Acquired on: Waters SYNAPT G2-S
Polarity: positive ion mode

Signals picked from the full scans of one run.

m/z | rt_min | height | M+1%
372.310 | 17.82 | 5.9e2 | -
436.150 | 17.82 | 5.0e2 | -
180.038 | 17.87 | 5.2e2 | -
169.017 | 17.89 | 4.8e2 | -
400.181 | 17.89 | 4.4e2 | -
375.200 | 17.89 | 1.0e3 | -
416.136 | 17.89 | 6.4e2 | -
394.207 | 17.89 | 4.8e2 | -
591.215 | 17.89 | 4.4e2 | -
297.098 | 17.89 | 7.0e2 | -
400.162 | 17.89 | 6.4e2 | -
88.076 | 17.89 | 5.0e2 | -
373.189 | 17.91 | 4.4e2 | -
491.114 | 17.92 | 6.9e2 | -
378.180 | 17.93 | 4.2e2 | -
377.187 | 17.97 | 5.5e2 | 32
238.077 | 17.98 | 5.4e2 | -
400.164 | 17.98 | 4.6e2 | -
400.183 | 17.99 | 6.7e2 | -
475.139 | 18.00 | 7.7e2 | -
209.046 | 18.07 | 5.5e2 | -
149.008 | 18.07 | 5.4e2 | -
180.036 | 18.07 | 6.8e2 | -
341.161 | 18.07 | 4.4e2 | -
751.220 | 18.07 | 4.4e2 | 50
165.040 | 18.07 | 4.2e2 | -
394.209 | 18.07 | 4.2e2 | -
530.149 | 18.09 | 7.4e2 | -
377.176 | 18.10 | 7.7e2 | -
373.183 | 18.10 | 6.4e2 | -
532.150 | 18.10 | 4.4e2 | -
415.154 | 18.11 | 5.2e2 | -
381.186 | 18.12 | 5.6e2 | -
491.112 | 18.13 | 5.8e2 | -
275.258 | 18.14 | 7.9e2 | 28
255.050 | 18.14 | 6.4e2 | -
400.178 | 18.14 | 4.5e2 | -
107.070 | 18.15 | 4.2e2 | -
341.157 | 18.15 | 6.3e2 | -
537.251 | 18.15 | 6.0e2 | -
